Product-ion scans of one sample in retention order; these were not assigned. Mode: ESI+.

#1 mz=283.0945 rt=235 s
Big peaks (> 25 %): 283.097. Mid-size peaks (5–25 %): 97.100, 142.063, 156.082, 163.144, 168.093, 183.064, 193.244, 250.933, 251.058, 256.059, 281.057. Small peaks (≤ 5 %): 164.049, 167.070, 182.785, 184.032, 191.025, 195.823, 214.091.

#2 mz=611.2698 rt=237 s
Big peaks (> 25 %): 175.038, 207.066, 349.144, 369.117. Mid-size peaks (5–25 %): 127.143, 147.038, 182.111, 208.066, 221.099, 227.109, 229.083, 236.149, 255.147, 260.997, 313.209, 332.162, 337.109, 341.134, 349.111, 350.136, 363.228, 374.210, 469.212, 483.669, 502.238, 511.773, 531.258, 611.262.

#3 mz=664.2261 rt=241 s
Big peaks (> 25 %): 340.119, 664.220. Mid-size peaks (5–25 %): 133.100, 181.057, 209.081, 210.082, 310.073, 337.104, 338.109, 341.126, 502.169, 503.169. Small peaks (≤ 5 %): 119.093, 127.041, 161.126, 175.036, 207.058, 208.071, 250.040, 300.887, 337.177, 466.294, 502.113, 518.032, 624.777, 629.279, 661.201, 662.363.

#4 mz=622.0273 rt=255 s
Big peaks (> 25 %): 622.027. Mid-size peaks (5–25 %): 134.061, 159.000, 175.147, 187.968, 201.129, 203.078, 307.936, 310.997, 313.097, 337.106, 338.190, 347.022, 354.126, 365.128, 371.961, 380.262, 383.227, 393.980, 399.651, 412.037, 416.981, 429.129, 517.230, 540.004, 548.684, 555.147, 619.259.

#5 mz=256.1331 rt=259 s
Big peaks (> 25 %): 134.039, 140.977, 184.049, 189.051, 201.076, 215.066, 227.068, 231.109, 237.194, 243.062, 252.945, 256.130. Mid-size peaks (5–25 %): 133.064, 163.113, 201.052, 212.127, 216.040, 217.043, 226.069, 228.082, 229.050, 240.104, 243.042, 244.064, 246.085.

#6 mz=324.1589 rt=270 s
Big peaks (> 25 %): 105.033, 280.154, 324.155. Mid-size peaks (5–25 %): 160.111, 179.108, 187.111, 192.082, 192.138, 202.122, 211.087, 220.135, 248.136, 261.063, 263.157, 271.103, 281.080, 281.159, 285.124, 297.117, 306.155, 307.165, 309.147. Small peaks (≤ 5 %): 136.074, 221.139, 239.030, 249.129, 252.096, 299.092.

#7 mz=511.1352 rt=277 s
Big peaks (> 25 %): 267.064, 511.139. Mid-size peaks (5–25 %): 105.027, 135.046, 165.053, 175.046, 191.040, 197.125, 205.097, 237.090, 256.128, 273.060, 285.109, 289.056, 307.088, 307.157, 396.117, 406.110, 407.071, 419.019, 427.223, 427.673, 453.151, 453.256, 464.182, 498.482, 509.141, 509.226.

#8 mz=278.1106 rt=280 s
Big peaks (> 25 %): 166.050, 278.109. Mid-size peaks (5–25 %): 113.060, 121.028, 133.030, 148.040, 167.053, 233.093. Small peaks (≤ 5 %): 86.024, 92.050, 135.117, 149.059, 149.123, 158.104, 177.042, 191.043, 192.143, 203.071, 229.077, 231.051, 247.864, 276.083.

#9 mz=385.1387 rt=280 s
Big peaks (> 25 %): 136.040, 220.094. Mid-size peaks (5–25 %): 120.045, 121.028, 136.020, 145.066, 154.048, 159.119, 187.077, 202.088, 215.090, 221.103, 236.136, 240.999, 257.070, 264.127, 265.103, 277.037, 285.069, 308.091, 315.100, 321.071, 329.277, 334.078, 361.053, 366.135, 379.087, 383.246.

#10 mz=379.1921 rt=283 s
Big peaks (> 25 %): 159.008. Mid-size peaks (5–25 %): 95.011, 160.012, 379.192. Small peaks (≤ 5 %): 161.001.

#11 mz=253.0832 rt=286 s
Big peaks (> 25 %): 253.083. Mid-size peaks (5–25 %): 97.101, 105.035, 121.027, 151.149, 188.021, 193.110, 205.203, 209.076, 210.053, 233.065, 237.185, 238.894, 251.140.

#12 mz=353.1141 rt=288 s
Big peaks (> 25 %): 298.059, 306.158, 323.067, 353.116. Mid-size peaks (5–25 %): 130.068, 134.063, 135.114, 200.055, 202.053, 206.056, 207.059, 232.098, 234.003, 253.061, 270.054, 275.123, 283.105, 292.085, 295.070, 299.071, 306.060, 307.171, 315.223, 333.053, 338.090, 339.104, 351.215, 351.263.

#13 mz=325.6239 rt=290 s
Big peaks (> 25 %): 95.011, 105.030, 119.087, 168.065, 173.094, 187.111, 191.058, 194.028, 197.063, 203.061, 206.073, 225.089, 238.872, 239.071, 240.074, 241.047, 254.095, 255.066, 267.085, 271.098, 282.092, 285.082, 285.110, 286.115, 297.112, 298.116, 299.749, 302.094.

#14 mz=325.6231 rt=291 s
Big peaks (> 25 %): 86.934, 133.063, 155.089, 225.088, 239.066, 240.070, 255.071, 271.102, 281.119, 285.118, 297.112, 302.091, 314.105. Mid-size peaks (5–25 %): 111.982, 131.979, 135.020, 143.083, 147.083, 156.091, 191.974, 198.051, 201.084, 224.043, 243.058, 253.080, 260.094, 267.108, 293.092.

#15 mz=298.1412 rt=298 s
Big peaks (> 25 %): 230.080, 298.143. Mid-size peaks (5–25 %): 111.119, 136.035, 137.017, 163.039, 169.048, 176.043, 181.054, 182.049, 210.086, 226.043, 230.052, 231.106, 232.923, 237.080, 244.059, 255.054, 257.063, 264.246, 272.055, 274.063, 284.040, 285.088, 286.064, 287.095, 296.126, 296.167.

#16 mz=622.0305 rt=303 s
Big peaks (> 25 %): 622.029. Mid-size peaks (5–25 %): 79.055, 224.143, 225.114, 245.936, 246.902, 249.096, 254.924, 258.079, 258.925, 267.935, 281.146, 284.081, 323.086, 331.967, 349.101, 395.182, 415.978, 441.196, 457.988, 476.005, 477.975, 480.999, 525.323, 558.011, 558.984, 585.349, 619.238.

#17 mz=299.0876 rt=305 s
Big peaks (> 25 %): 161.046, 175.046, 244.058, 256.065, 272.055, 282.087, 287.078. Mid-size peaks (5–25 %): 84.046, 175.026, 191.058, 209.089, 210.087, 216.064, 226.953, 228.056, 231.083, 231.109, 242.065, 242.088, 257.066, 263.052, 269.034, 279.165, 280.229, 281.066, 286.087, 296.102, 297.146.

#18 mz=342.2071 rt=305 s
Big peaks (> 25 %): 310.070, 340.120. Mid-size peaks (5–25 %): 105.033, 180.064, 281.076, 282.074, 285.116, 324.085, 325.092, 342.202. Small peaks (≤ 5 %): 83.049, 121.025, 150.982, 169.082, 174.140, 185.099, 192.077, 204.176, 215.065, 254.082, 255.897, 264.066, 283.094, 297.946, 308.099, 317.896, 337.149, 340.004.

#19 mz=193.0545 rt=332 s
Big peaks (> 25 %): 161.037, 170.040, 193.051. Mid-size peaks (5–25 %): 118.041, 135.045, 139.063, 143.026, 150.028, 152.030, 173.045, 177.125, 178.028, 188.974. Small peaks (≤ 5 %): 171.010, 175.122.

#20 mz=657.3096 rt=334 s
Big peaks (> 25 %): 657.310. Mid-size peaks (5–25 %): 413.177, 453.209. Small peaks (≤ 5 %): 151.075, 187.098, 188.046, 196.113, 209.083, 227.089, 227.180, 230.086, 233.077, 242.101, 245.138, 251.064, 259.106, 267.130, 373.184, 375.180, 412.924, 414.184, 429.255, 444.449, 594.957, 609.276, 619.309, 620.330, 643.224.

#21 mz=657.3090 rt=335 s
Big peaks (> 25 %): 657.310. Mid-size peaks (5–25 %): 245.139, 413.181, 453.206. Small peaks (≤ 5 %): 111.041, 119.080, 129.055, 169.085, 187.098, 202.079, 208.031, 209.085, 227.087, 227.130, 228.129, 239.107, 267.124, 285.134, 343.664, 374.187, 413.135, 414.177, 419.114, 454.216, 542.659, 599.258, 621.264, 621.317.

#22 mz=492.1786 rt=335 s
Big peaks (> 25 %): 264.100. Mid-size peaks (5–25 %): 251.067, 265.094, 282.109, 489.220. Small peaks (≤ 5 %): 145.097, 167.069, 229.087, 244.046, 245.080, 256.091, 261.105, 265.121, 275.182, 282.148, 305.071, 312.989, 324.123, 330.154, 363.412, 404.211, 445.240, 473.152, 489.362, 490.225, 490.388.

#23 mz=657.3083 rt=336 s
Big peaks (> 25 %): 657.310. Mid-size peaks (5–25 %): 413.180, 453.207. Small peaks (≤ 5 %): 111.045, 162.892, 169.097, 183.942, 187.075, 187.098, 189.097, 192.077, 240.144, 245.140, 246.145, 249.115, 267.123, 322.055, 351.205, 373.181, 394.146, 414.174, 446.855, 454.218, 554.210, 599.225, 599.269, 619.329, 654.340.

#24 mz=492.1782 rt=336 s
Big peaks (> 25 %): 264.099, 489.228, 490.227. Mid-size peaks (5–25 %): 251.071, 258.080, 265.099, 266.103, 282.112, 286.075, 373.177, 401.246, 403.247, 427.222, 445.231, 446.235. Small peaks (≤ 5 %): 190.061, 252.073, 283.119, 328.270, 329.165, 329.197, 419.246, 429.104, 447.204, 489.172, 489.355, 490.122, 490.167.

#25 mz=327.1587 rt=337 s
Big peaks (> 25 %): 121.030, 327.159. Mid-size peaks (5–25 %): 166.086, 173.122, 181.086, 183.080, 185.060, 190.022, 208.124, 213.054, 219.108, 239.076, 241.050, 247.001, 253.084, 256.067, 258.113, 259.106, 271.093, 280.131, 285.103, 291.196, 297.109, 308.166, 309.171. Small peaks (≤ 5 %): 119.084, 243.064, 286.111.

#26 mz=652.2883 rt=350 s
Big peaks (> 25 %): 369.131, 370.135. Mid-size peaks (5–25 %): 267.064, 285.074, 371.137. Small peaks (≤ 5 %): 203.070, 268.067.

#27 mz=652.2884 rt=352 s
Big peaks (> 25 %): 369.132. Mid-size peaks (5–25 %): 267.062, 337.102, 338.109, 370.136. Small peaks (≤ 5 %): 93.073, 127.048, 145.067, 190.988, 236.951, 265.091, 303.057, 320.882, 321.023, 323.120, 328.083, 347.150, 354.137, 368.952, 369.085, 394.123, 395.145, 410.109, 520.220, 567.753, 581.007, 617.063, 649.198.

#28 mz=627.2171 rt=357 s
Big peaks (> 25 %): 369.133, 370.138. Mid-size peaks (5–25 %): 121.101, 174.029, 174.062, 229.064, 229.124, 259.173, 265.171, 267.046, 269.037, 270.081, 280.884, 282.151, 288.921, 315.017, 337.102, 338.099, 340.089, 360.986, 368.256, 417.159, 451.931, 523.102, 563.060, 568.225, 610.134, 625.159.

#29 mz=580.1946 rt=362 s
Big peaks (> 25 %): 265.083, 337.104, 338.104. Mid-size peaks (5–25 %): 266.085, 337.141, 339.107. Small peaks (≤ 5 %): 117.090, 169.083, 203.070, 203.116, 205.054, 227.133, 243.112, 263.333, 267.095, 269.074, 292.138, 314.167, 314.928, 325.098, 337.062, 338.267, 339.293, 343.151, 353.100, 475.227, 577.300, 580.189.

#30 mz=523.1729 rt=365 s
Big peaks (> 25 %): 265.083. Mid-size peaks (5–25 %): 259.096, 260.100, 261.102, 262.106, 266.087, 281.079, 299.087. Small peaks (≤ 5 %): 282.082.

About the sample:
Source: Citrus sinensis
Mass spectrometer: maXis 4G
Preparation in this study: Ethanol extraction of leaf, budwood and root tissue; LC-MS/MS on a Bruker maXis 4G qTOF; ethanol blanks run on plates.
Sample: extract: ethanol; material: Roots; setting: orchard grove; genotype: rootstock Swingle; health: Survivor; disease rating: 1; strain: Hamlin scion
Project: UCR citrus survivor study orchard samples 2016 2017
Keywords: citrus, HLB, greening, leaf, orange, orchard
